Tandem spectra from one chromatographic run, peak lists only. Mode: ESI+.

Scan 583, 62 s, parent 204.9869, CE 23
204.9870 : 100
88.9781 : 17

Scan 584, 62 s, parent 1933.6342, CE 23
314.5040 : 100
398.6479 : 99
182.0341 : 94
725.8521 : 89
202.4691 : 88
575.5477 : 86
665.0478 : 84

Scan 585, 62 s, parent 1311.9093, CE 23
1185.8030 : 100
526.0056 : 91
964.6445 : 90
361.9505 : 82
214.1202 : 73

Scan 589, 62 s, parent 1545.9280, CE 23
195.7188 : 100
477.2350 : 93
1432.3539 : 89
533.9359 : 89
560.1711 : 88

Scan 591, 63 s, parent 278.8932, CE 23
56.0574 : 100
88.9783 : 87
191.1244 : 85
64.0080 : 80

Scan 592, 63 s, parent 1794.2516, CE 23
877.0880 : 100
637.5053 : 98
597.4935 : 93
346.4670 : 86
181.8891 : 83

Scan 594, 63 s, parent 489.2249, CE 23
489.2251 : 100
420.1926 : 9
418.9941 : 9
67.0159 : 8
459.7786 : 8
484.3738 : 8
68.0664 : 7
76.9278 : 7

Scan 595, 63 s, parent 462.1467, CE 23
153.8443 : 100
235.7713 : 100
86.0790 : 98
387.8213 : 92
322.7939 : 90

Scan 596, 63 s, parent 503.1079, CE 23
299.0630 : 100
415.0367 : 70
149.0449 : 41
167.0555 : 29
503.1078 : 28
281.0519 : 26
475.7986 : 23

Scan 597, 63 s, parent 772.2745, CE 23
202.0886 : 100
369.1229 : 79
501.4944 : 68
295.1048 : 67
316.8537 : 62
639.1674 : 58
142.8125 : 53
600.9718 : 51
91.0488 : 50
157.2063 : 48

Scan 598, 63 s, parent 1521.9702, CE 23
1521.9728 : 100
820.1602 : 11
983.8148 : 11
1480.3616 : 10
447.5876 : 9
276.9940 : 9
1508.2006 : 9
242.7835 : 9
522.1444 : 9
459.8358 : 9
530.6393 : 9
1377.0190 : 9

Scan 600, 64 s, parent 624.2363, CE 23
239.0946 : 100
221.0847 : 71
295.1033 : 59
420.8661 : 54
267.7651 : 47
358.8949 : 46
121.0801 : 45
191.0407 : 45
93.1197 : 43

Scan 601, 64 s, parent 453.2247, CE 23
453.2235 : 100
128.9206 : 36
67.0240 : 33
433.6767 : 33
381.8878 : 33
137.9086 : 32
385.0571 : 31
54.0737 : 31
134.9181 : 29

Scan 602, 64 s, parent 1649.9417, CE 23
575.6910 : 100
1051.5233 : 93
1318.5105 : 92
156.4570 : 83
908.7852 : 82
319.0549 : 82
309.3856 : 76
245.5347 : 74

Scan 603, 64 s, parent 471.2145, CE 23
471.2151 : 100
55.9108 : 26
72.9046 : 24
163.9052 : 22

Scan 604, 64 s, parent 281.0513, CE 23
281.0506 : 100
132.0268 : 46
67.9627 : 43

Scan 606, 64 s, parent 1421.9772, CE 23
1421.9779 : 100
232.9929 : 11
263.8407 : 10
170.1298 : 10
214.0695 : 9

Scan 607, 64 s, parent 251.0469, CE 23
251.0467 : 100
135.0805 : 21
117.0908 : 11
121.9615 : 10
206.0691 : 10

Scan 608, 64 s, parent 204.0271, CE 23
204.0267 : 100
88.9782 : 28
191.2212 : 13
200.0621 : 11

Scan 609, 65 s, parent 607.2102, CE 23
179.8760 : 100
109.0832 : 87
444.0130 : 86
467.5624 : 85
137.1080 : 85
194.8655 : 78
226.0627 : 77
72.0810 : 77

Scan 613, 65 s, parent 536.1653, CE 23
299.0617 : 100
415.0370 : 37
281.0517 : 35
503.1066 : 32
271.2245 : 18
271.9827 : 18
358.3504 : 17
104.0775 : 17
229.2837 : 15
73.0399 : 14

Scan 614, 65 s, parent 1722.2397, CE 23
203.0850 : 100
153.9791 : 20
607.9152 : 19
752.0897 : 19
1065.1575 : 19
246.4300 : 18
499.4486 : 18
713.5755 : 18
672.4285 : 17
244.5258 : 17
252.0689 : 17

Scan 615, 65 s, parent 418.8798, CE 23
350.8926 : 100
318.0657 : 90
210.0473 : 87
223.8905 : 85
72.0987 : 84
351.2233 : 83
258.8481 : 83
132.9718 : 82
179.9589 : 82
273.3281 : 81
170.0128 : 81

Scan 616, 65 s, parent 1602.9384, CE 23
1403.4014 : 100
930.3342 : 98
227.4662 : 93
641.5143 : 86
397.9229 : 83
190.8218 : 81
377.4157 : 79
171.4725 : 78
209.4176 : 77

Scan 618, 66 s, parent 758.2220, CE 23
299.0617 : 100
503.1077 : 65
429.0890 : 57
359.0284 : 40
415.0363 : 40
355.0703 : 38
281.0509 : 36
239.0948 : 28
221.0849 : 14
149.0448 : 11
167.0556 : 10
225.0433 : 8
341.0182 : 8
758.2228 : 8
80.9480 : 7
295.1043 : 7
369.1217 : 5
94.0344 : 5

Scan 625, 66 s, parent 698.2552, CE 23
369.1223 : 100
239.0946 : 77
295.1031 : 72
221.0844 : 36
435.7633 : 32
129.8474 : 32
363.0285 : 31
474.2128 : 31
409.7340 : 30
242.8332 : 30
301.2104 : 29
429.6748 : 29
246.0084 : 29
110.0821 : 28
341.9398 : 28
167.8618 : 27
84.0154 : 26

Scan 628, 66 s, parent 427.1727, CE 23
427.1728 : 100
221.7253 : 18
50.7853 : 17
62.2435 : 17
82.6486 : 16
260.4030 : 15
51.2633 : 15
283.2567 : 14
63.5090 : 14

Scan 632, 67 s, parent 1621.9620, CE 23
1621.9697 : 100
1429.6604 : 17
363.9008 : 16
285.6417 : 15
180.8414 : 15
276.2492 : 14
833.7882 : 14
886.8378 : 14
341.7284 : 14

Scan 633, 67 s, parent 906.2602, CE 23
429.0894 : 100
430.0882 : 91
107.9668 : 62
263.1078 : 57
577.5348 : 53
670.7969 : 51
646.3998 : 51
100.8496 : 43

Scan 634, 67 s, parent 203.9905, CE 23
203.9911 : 100
51.9013 : 17
59.9749 : 14
72.9612 : 14

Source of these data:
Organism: Homo sapiens
MS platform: Thermo Orbitrap Exploris 240
Study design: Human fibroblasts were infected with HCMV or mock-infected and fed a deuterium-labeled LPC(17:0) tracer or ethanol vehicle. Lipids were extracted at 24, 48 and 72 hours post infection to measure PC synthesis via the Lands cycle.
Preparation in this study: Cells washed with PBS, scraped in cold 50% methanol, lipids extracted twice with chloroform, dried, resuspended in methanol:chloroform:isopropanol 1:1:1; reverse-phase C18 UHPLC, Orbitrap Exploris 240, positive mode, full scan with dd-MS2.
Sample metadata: material: cultured fibroblast cells; strain: HFF-hTERT fibroblasts; time: 24 hours post infection; treatment: mock infection
Title: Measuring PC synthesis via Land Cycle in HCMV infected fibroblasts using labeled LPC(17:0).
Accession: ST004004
